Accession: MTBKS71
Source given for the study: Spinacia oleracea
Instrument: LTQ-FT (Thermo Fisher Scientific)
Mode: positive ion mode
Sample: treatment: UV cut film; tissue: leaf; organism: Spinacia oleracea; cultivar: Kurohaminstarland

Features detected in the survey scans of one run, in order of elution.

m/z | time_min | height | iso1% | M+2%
339.093 | 20.66 | 1.2e4 | - | -
679.282 | 20.66 | 1.2e4 | - | -
661.272 | 20.66 | 1.0e4 | - | -
894.461 | 20.66 | 9.7e3 | - | -
716.170 | 20.66 | 9.2e3 | - | -
874.126 | 20.69 | 2.8e4 | - | -
549.673 | 20.69 | 2.0e4 | - | -
716.072 | 20.69 | 1.8e4 | - | -
874.374 | 20.72 | 3.2e4 | - | -
863.373 | 20.72 | 3.0e4 | - | -
691.032 | 20.72 | 2.5e4 | - | -
963.695 | 20.72 | 1.9e4 | - | -
864.125 | 20.72 | 1.0e4 | - | -
614.247 | 20.76 | 2.6e4 | - | -
552.821 | 20.76 | 2.2e4 | - | -
789.742 | 20.76 | 2.0e4 | - | -
267.745 | 20.76 | 1.7e4 | - | -
425.252 | 20.76 | 1.6e4 | - | -
460.687 | 20.76 | 1.6e4 | - | -
863.872 | 20.76 | 1.2e4 | - | -
394.881 | 20.79 | 2.0e4 | - | -
269.139 | 20.79 | 1.5e4 | - | -
368.554 | 20.79 | 1.4e4 | - | -
236.184 | 20.83 | 2.1e4 | - | -
425.268 | 20.83 | 2.1e4 | - | -
820.252 | 20.83 | 1.4e4 | - | -
1212.035 | 20.83 | 1.4e4 | 94 | -
812.422 | 20.83 | 1.0e4 | - | -
345.531 | 20.83 | 8.7e3 | - | -
1078.682 | 20.83 | 8.4e3 | - | -
595.895 | 20.83 | 8.3e3 | - | -
614.269 | 20.86 | 3.0e4 | - | -
394.889 | 20.86 | 2.2e4 | - | -
789.764 | 20.86 | 2.2e4 | - | -
1006.703 | 20.86 | 1.1e4 | - | -
691.042 | 20.89 | 2.3e4 | - | -
614.260 | 20.89 | 2.2e4 | - | -
857.274 | 20.89 | 2.1e4 | - | -
552.838 | 20.89 | 1.9e4 | - | -
425.262 | 20.89 | 1.2e4 | - | -
1007.038 | 20.89 | 8.3e3 | - | -
625.360 | 20.99 | 2.0e4 | - | -
983.365 | 20.99 | 1.2e4 | - | -
1089.692 | 20.99 | 9.9e3 | - | -
818.916 | 20.99 | 8.9e3 | - | -
1047.604 | 21.02 | 3.1e4 | - | -
1122.002 | 21.02 | 2.8e4 | - | -
1122.221 | 21.02 | 2.8e4 | - | -
924.300 | 21.02 | 2.5e4 | - | -
1047.737 | 21.02 | 2.1e4 | - | -
924.240 | 21.02 | 2.1e4 | - | -
982.067 | 21.02 | 2.1e4 | - | -
924.357 | 21.02 | 2.0e4 | - | -
981.937 | 21.02 | 1.9e4 | - | -
1141.329 | 21.02 | 1.8e4 | - | -
1047.135 | 21.02 | 1.4e4 | 214 | -
924.534 | 21.02 | 1.4e4 | - | -
394.892 | 21.02 | 1.4e4 | - | -
734.256 | 21.02 | 1.3e4 | - | -
1047.064 | 21.02 | 1.3e4 | - | -
309.998 | 21.02 | 1.1e4 | - | -
1208.540 | 21.02 | 1.1e4 | - | -
1208.851 | 21.02 | 9.4e3 | - | -
924.180 | 21.02 | 8.3e3 | - | -
1122.432 | 21.06 | 2.4e4 | - | -
982.004 | 21.06 | 2.1e4 | - | -
1122.359 | 21.06 | 2.1e4 | - | -
1047.200 | 21.06 | 2.1e4 | 104 | -
924.473 | 21.06 | 1.7e4 | - | -
981.875 | 21.06 | 1.5e4 | 72 | -
1208.311 | 21.06 | 1.3e4 | - | -
982.253 | 21.06 | 1.2e4 | - | -
1078.749 | 21.06 | 8.6e3 | - | -
1208.466 | 21.06 | 8.0e3 | - | -
1047.670 | 21.09 | 2.5e4 | - | -
591.172 | 21.09 | 1.4e4 | - | -
1208.234 | 21.09 | 1.2e4 | - | -
308.001 | 21.09 | 1.0e4 | - | -
249.206 | 21.09 | 8.6e3 | - | -
614.280 | 21.13 | 2.3e4 | - | -
691.065 | 21.13 | 2.3e4 | - | -
982.125 | 21.13 | 2.2e4 | 40 | -
552.853 | 21.13 | 2.0e4 | - | -
789.781 | 21.13 | 1.8e4 | - | -
425.275 | 21.13 | 1.5e4 | - | -
460.713 | 21.13 | 1.5e4 | - | -
502.595 | 21.13 | 1.4e4 | - | -
786.283 | 21.16 | 1.9e4 | 40 | -
642.241 | 21.16 | 1.6e4 | - | -
368.570 | 21.16 | 1.2e4 | - | -
1048.601 | 21.19 | 1.1e4 | - | -
884.649 | 21.22 | 2.9e4 | 85 | -
884.900 | 21.22 | 1.9e4 | - | -
789.787 | 21.29 | 1.6e4 | - | -
591.172 | 21.29 | 1.6e4 | - | -
656.220 | 21.29 | 1.5e4 | - | -
381.036 | 21.29 | 8.8e3 | - | -
552.858 | 21.32 | 1.5e4 | - | -
425.281 | 21.32 | 1.2e4 | - | -
905.336 | 21.32 | 1.2e4 | 45 | -
394.904 | 21.32 | 1.1e4 | - | -
460.718 | 21.32 | 1.0e4 | - | -
460.723 | 21.32 | 1.0e4 | - | -
593.245 | 21.32 | 9.0e3 | - | -
614.295 | 21.35 | 1.9e4 | - | -
691.081 | 21.35 | 1.8e4 | - | -
958.444 | 21.35 | 1.7e4 | 100 | -
552.867 | 21.35 | 1.5e4 | - | -
502.604 | 21.35 | 1.2e4 | - | -
412.218 | 21.35 | 9.5e3 | - | -
394.910 | 21.35 | 9.0e3 | - | -
381.036 | 21.39 | 8.8e3 | - | -
350.117 | 21.42 | 2.0e4 | - | -
493.192 | 21.46 | 3.2e4 | - | -
671.365 | 21.46 | 1.4e4 | - | -
471.151 | 21.46 | 1.3e4 | - | -
812.421 | 21.46 | 9.3e3 | - | -
483.208 | 21.49 | 1.3e4 | - | -
308.001 | 21.49 | 1.1e4 | - | -
350.117 | 21.55 | 2.2e4 | - | -
1003.407 | 21.55 | 1.3e4 | - | -
711.360 | 21.58 | 3.1e4 | 29 | -
460.699 | 21.58 | 1.3e4 | - | -
309.998 | 21.58 | 8.0e3 | - | -
614.267 | 21.62 | 2.2e4 | - | -
789.762 | 21.62 | 1.8e4 | - | -
509.093 | 21.62 | 1.0e4 | - | -
857.348 | 21.62 | 1.0e4 | - | -
381.036 | 21.62 | 8.1e3 | - | -
765.225 | 21.65 | 2.2e4 | - | -
614.258 | 21.68 | 2.0e4 | - | -
552.837 | 21.68 | 1.9e4 | - | -
655.200 | 21.68 | 1.7e4 | - | -
668.277 | 21.68 | 1.7e4 | - | -
394.885 | 21.68 | 1.6e4 | - | -
425.258 | 21.68 | 1.5e4 | - | -
218.102 | 21.68 | 9.3e3 | - | -
266.233 | 21.68 | 8.7e3 | - | -
345.524 | 21.68 | 8.2e3 | - | -
599.198 | 21.71 | 1.4e4 | - | -
1035.524 | 21.71 | 1.3e4 | 92 | -
552.818 | 21.71 | 8.0e3 | - | -
467.622 | 21.75 | 1.9e4 | - | -
789.750 | 21.75 | 1.6e4 | - | -
1059.495 | 21.75 | 1.3e4 | - | -
1105.643 | 21.75 | 1.2e4 | - | -
394.881 | 21.75 | 1.1e4 | - | -
687.345 | 21.75 | 8.2e3 | - | -
691.044 | 21.78 | 2.2e4 | - | -
627.157 | 21.78 | 2.1e4 | - | -
1009.285 | 21.78 | 1.7e4 | - | -
502.580 | 21.78 | 1.3e4 | - | -
469.354 | 21.78 | 9.6e3 | - | -
552.828 | 21.81 | 1.2e4 | - | -
1140.660 | 21.81 | 8.7e3 | - | -
540.948 | 21.84 | 2.4e4 | 54 | -
785.252 | 21.84 | 2.2e4 | 31 | -
525.182 | 21.84 | 1.8e4 | - | -
839.337 | 21.84 | 1.7e4 | - | -
691.031 | 21.84 | 1.7e4 | - | -
542.209 | 21.84 | 1.4e4 | - | -
1124.685 | 21.84 | 1.2e4 | - | -
382.030 | 21.84 | 8.6e3 | - | -
641.173 | 21.88 | 1.9e4 | - | -
394.890 | 21.88 | 1.7e4 | - | -
651.251 | 21.88 | 1.1e4 | - | -
589.193 | 21.88 | 9.1e3 | - | -
789.769 | 21.91 | 1.9e4 | - | -
994.440 | 21.91 | 1.8e4 | 74 | -
921.392 | 21.91 | 1.4e4 | - | -
1105.662 | 21.91 | 1.3e4 | - | -
321.762 | 21.97 | 2.6e4 | - | -
482.640 | 21.97 | 2.1e4 | - | -
394.895 | 21.97 | 1.7e4 | - | -
833.217 | 21.97 | 1.6e4 | - | -
309.998 | 21.97 | 1.4e4 | - | -
368.569 | 21.97 | 1.1e4 | - | -
378.030 | 21.97 | 8.1e3 | - | -
872.285 | 22.01 | 1.3e4 | - | -
965.178 | 22.01 | 1.1e4 | 86 | -
614.278 | 22.04 | 3.0e4 | - | -
335.596 | 22.04 | 2.2e4 | - | -
1136.976 | 22.04 | 2.0e4 | 85 | -
495.208 | 22.04 | 1.2e4 | - | -
381.036 | 22.04 | 1.1e4 | - | -
347.077 | 22.04 | 1.1e4 | - | -
368.575 | 22.04 | 8.5e3 | - | -
691.060 | 22.07 | 3.1e4 | - | -
502.595 | 22.07 | 1.9e4 | - | -
460.714 | 22.07 | 1.8e4 | - | -
425.274 | 22.07 | 1.8e4 | - | -
368.572 | 22.07 | 1.2e4 | - | -
610.273 | 22.07 | 1.2e4 | - | -
345.537 | 22.07 | 8.4e3 | - | -
1028.932 | 22.10 | 2.9e4 | 140 | -
1120.736 | 22.10 | 2.5e4 | - | -
324.617 | 22.10 | 2.2e4 | - | -
1028.766 | 22.10 | 1.9e4 | 204 | -
425.093 | 22.10 | 1.7e4 | - | -
1135.033 | 22.10 | 1.6e4 | - | -
1257.512 | 22.10 | 1.6e4 | - | -
687.191 | 22.10 | 1.1e4 | - | -
669.350 | 22.10 | 8.3e3 | - | -
691.092 | 22.13 | 1.7e4 | - | -
614.305 | 22.13 | 1.7e4 | - | -
502.602 | 22.13 | 1.4e4 | - | -
552.875 | 22.13 | 1.3e4 | - | -
789.821 | 22.13 | 1.1e4 | - | -
921.441 | 22.13 | 1.0e4 | - | -
502.616 | 22.13 | 1.0e4 | - | -
671.218 | 22.13 | 9.4e3 | - | -
394.910 | 22.13 | 8.4e3 | - | -
691.074 | 22.16 | 2.4e4 | - | -
614.290 | 22.16 | 2.2e4 | - | -
350.117 | 22.16 | 2.2e4 | - | -
552.862 | 22.16 | 1.9e4 | - | -
789.795 | 22.16 | 1.8e4 | - | -
921.421 | 22.16 | 1.5e4 | - | -
1105.695 | 22.16 | 1.4e4 | - | -
394.905 | 22.16 | 1.3e4 | - | -
460.721 | 22.16 | 1.3e4 | - | -
368.579 | 22.16 | 1.0e4 | - | -
425.282 | 22.20 | 1.5e4 | - | -
492.245 | 22.20 | 1.3e4 | - | -
614.307 | 22.20 | 9.2e3 | - | -
359.738 | 22.20 | 9.1e3 | - | -
811.922 | 22.23 | 2.6e4 | - | -
992.201 | 22.23 | 2.6e4 | - | -
1235.221 | 22.23 | 7.9e3 | - | -
394.888 | 22.26 | 9.8e3 | - | -
625.277 | 22.26 | 8.4e3 | - | -
691.064 | 22.29 | 2.1e4 | - | -
789.783 | 22.29 | 1.6e4 | - | -
614.282 | 22.32 | 2.1e4 | - | -
921.407 | 22.32 | 1.2e4 | - | -
368.571 | 22.32 | 1.0e4 | - | -
552.850 | 22.36 | 2.0e4 | - | -
590.246 | 22.36 | 2.0e4 | - | -
502.591 | 22.36 | 1.5e4 | - | -
458.203 | 22.36 | 1.2e4 | - | -
612.210 | 22.36 | 8.8e3 | 47 | -
325.210 | 22.36 | 8.1e3 | - | -
637.214 | 22.38 | 2.4e4 | 31 | -
1089.593 | 22.38 | 2.4e4 | 81 | -
522.343 | 22.38 | 2.2e4 | - | -
498.343 | 22.38 | 2.2e4 | 21 | -
394.893 | 22.38 | 1.9e4 | - | -
1050.573 | 22.38 | 1.8e4 | 141 | -
425.268 | 22.38 | 1.6e4 | - | -
394.883 | 22.38 | 1.4e4 | - | -
368.560 | 22.38 | 1.2e4 | - | -
425.261 | 22.38 | 1.2e4 | - | -
460.696 | 22.38 | 1.2e4 | - | -
504.333 | 22.38 | 1.1e4 | - | -
502.575 | 22.38 | 1.1e4 | - | -
347.222 | 22.38 | 9.2e3 | - | -
789.741 | 22.38 | 9.0e3 | - | -
552.843 | 22.41 | 2.4e4 | - | -
236.184 | 22.41 | 2.2e4 | - | -
394.888 | 22.41 | 1.5e4 | - | -
489.634 | 22.41 | 1.4e4 | - | -
460.701 | 22.41 | 1.4e4 | - | -
240.661 | 22.41 | 1.1e4 | - | -
463.297 | 22.41 | 1.0e4 | - | -
222.647 | 22.41 | 9.3e3 | - | -
631.225 | 22.41 | 8.5e3 | - | -
469.355 | 22.44 | 1.1e4 | - | -
266.233 | 22.44 | 8.6e3 | - | -
771.273 | 22.48 | 2.0e4 | 35 | -
627.376 | 22.48 | 1.3e4 | - | -
919.253 | 22.51 | 2.1e4 | 57 | 15
966.290 | 22.51 | 1.4e4 | - | -
461.290 | 22.51 | 1.4e4 | - | -
839.337 | 22.54 | 2.6e4 | 42 | -
855.332 | 22.54 | 9.5e3 | - | -
887.394 | 22.58 | 1.2e4 | 63 | -
308.001 | 22.58 | 1.1e4 | - | -
541.281 | 22.58 | 1.1e4 | - | -
425.254 | 22.58 | 9.9e3 | - | -
975.483 | 22.58 | 8.3e3 | - | -
757.184 | 22.61 | 2.7e4 | - | -
350.117 | 22.61 | 2.3e4 | - | -
768.236 | 22.61 | 1.2e4 | - | -
345.533 | 22.61 | 8.7e3 | - | -
1069.343 | 22.64 | 1.4e4 | 56 | -
691.086 | 22.64 | 1.1e4 | - | -
552.871 | 22.64 | 1.1e4 | - | -
681.386 | 22.67 | 1.8e4 | - | -
614.271 | 22.70 | 3.0e4 | - | -
691.052 | 22.70 | 3.0e4 | - | -
979.315 | 22.70 | 2.5e4 | - | -
789.772 | 22.70 | 2.2e4 | - | -
921.395 | 22.70 | 1.8e4 | - | -
1382.063 | 22.70 | 1.5e4 | - | -
979.194 | 22.70 | 1.4e4 | - | -
368.567 | 22.70 | 1.3e4 | - | -
460.711 | 22.70 | 1.2e4 | - | -
407.192 | 22.70 | 9.8e3 | - | -
308.001 | 22.70 | 9.3e3 | - | -
1017.231 | 22.70 | 9.3e3 | - | -
1300.056 | 22.74 | 2.0e4 | - | -
502.587 | 22.74 | 1.9e4 | - | -
460.707 | 22.74 | 1.7e4 | - | -
394.895 | 22.74 | 1.6e4 | - | -
980.194 | 22.74 | 1.5e4 | - | -
1300.560 | 22.74 | 1.2e4 | - | -
1001.258 | 22.74 | 9.4e3 | - | -
451.164 | 22.81 | 3.0e4 | - | -
552.836 | 22.81 | 2.0e4 | - | -
520.276 | 22.81 | 1.8e4 | - | -
425.262 | 22.81 | 1.5e4 | - | -
503.250 | 22.81 | 1.3e4 | - | -
491.301 | 22.81 | 1.2e4 | - | -
381.036 | 22.81 | 1.1e4 | - | -
345.527 | 22.81 | 8.1e3 | - | -
236.184 | 22.84 | 2.2e4 | - | -
552.850 | 22.84 | 2.1e4 | - | -
943.456 | 22.84 | 1.7e4 | - | -
503.338 | 22.84 | 9.4e3 | - | -
973.468 | 22.84 | 7.9e3 | 69 | -
789.756 | 22.87 | 1.7e4 | - | -
695.365 | 22.87 | 1.6e4 | - | -
502.581 | 22.87 | 1.6e4 | - | -
609.364 | 22.87 | 1.3e4 | 38 | -
368.562 | 22.87 | 1.2e4 | - | -
812.418 | 22.87 | 1.1e4 | - | -
1215.401 | 22.91 | 1.8e4 | 61 | -
429.176 | 22.91 | 1.4e4 | - | -
552.828 | 22.94 | 1.6e4 | - | -
309.998 | 22.94 | 1.1e4 | - | -
502.573 | 22.94 | 1.1e4 | - | -
615.216 | 22.97 | 2.2e4 | - | -
691.023 | 22.97 | 2.1e4 | - | -
1382.001 | 22.97 | 1.3e4 | - | -
1046.516 | 22.97 | 8.6e3 | - | -
368.552 | 22.97 | 8.2e3 | - | -
614.243 | 23.00 | 2.0e4 | - | -
552.820 | 23.00 | 1.7e4 | - | -
789.734 | 23.00 | 1.6e4 | - | -
394.872 | 23.00 | 1.4e4 | - | -
473.203 | 23.00 | 1.3e4 | - | -
425.254 | 23.00 | 1.3e4 | - | -
522.249 | 23.00 | 1.3e4 | - | -
425.249 | 23.00 | 1.2e4 | - | -
502.565 | 23.00 | 1.2e4 | - | -
460.686 | 23.00 | 1.1e4 | - | -
1081.478 | 23.00 | 9.9e3 | - | -
460.693 | 23.00 | 9.4e3 | - | -
368.548 | 23.00 | 8.9e3 | - | -
965.260 | 23.03 | 2.8e4 | - | -
492.245 | 23.03 | 2.0e4 | - | -
1123.682 | 23.03 | 1.7e4 | 68 | 30
695.294 | 23.03 | 9.9e3 | - | -
610.213 | 23.03 | 9.5e3 | 35 | -
699.178 | 23.06 | 2.7e4 | - | -
1139.656 | 23.09 | 1.3e4 | - | -
552.848 | 23.09 | 1.3e4 | - | -
650.267 | 23.12 | 2.4e4 | - | -
236.184 | 23.12 | 2.0e4 | - | -
921.384 | 23.12 | 1.1e4 | - | -
381.036 | 23.12 | 9.8e3 | - | -
552.841 | 23.15 | 1.5e4 | - | -
789.765 | 23.15 | 1.4e4 | - | -
810.387 | 23.15 | 1.2e4 | - | -
701.397 | 23.15 | 1.1e4 | 43 | -
691.034 | 23.18 | 2.2e4 | - | -
614.254 | 23.18 | 2.1e4 | - | -
552.831 | 23.18 | 2.1e4 | - | -
416.606 | 23.18 | 1.6e4 | - | -
502.577 | 23.18 | 1.5e4 | - | -
394.883 | 23.18 | 1.4e4 | - | -
1105.632 | 23.18 | 1.4e4 | - | -
1119.527 | 23.18 | 1.4e4 | - | -
619.203 | 23.18 | 1.3e4 | - | -
649.235 | 23.21 | 2.8e4 | 33 | -
394.878 | 23.21 | 1.4e4 | - | -
1251.567 | 23.25 | 2.0e4 | - | -
1279.563 | 23.28 | 1.3e4 | 74 | -
509.312 | 23.28 | 9.2e3 | - | -
491.301 | 23.28 | 8.6e3 | - | -
614.279 | 23.31 | 1.9e4 | - | -
855.332 | 23.31 | 1.9e4 | 37 | -
552.853 | 23.31 | 1.5e4 | - | -
460.712 | 23.31 | 1.2e4 | - | -
381.036 | 23.31 | 8.5e3 | - | -
520.233 | 23.31 | 7.9e3 | - | -
818.415 | 23.34 | 8.0e3 | - | -
614.247 | 23.37 | 2.1e4 | - | -
425.246 | 23.37 | 1.2e4 | - | -
368.559 | 23.37 | 8.2e3 | - | -
841.424 | 23.41 | 2.9e4 | 33 | -
973.468 | 23.41 | 2.5e4 | 46 | -
1299.584 | 23.41 | 2.4e4 | 82 | -
624.230 | 23.41 | 2.3e4 | - | -
1215.558 | 23.41 | 2.3e4 | 116 | -
640.786 | 23.41 | 1.8e4 | - | -
1003.477 | 23.41 | 1.7e4 | - | -
677.355 | 23.41 | 1.5e4 | - | -
460.689 | 23.41 | 1.2e4 | - | -
394.876 | 23.41 | 1.2e4 | - | -
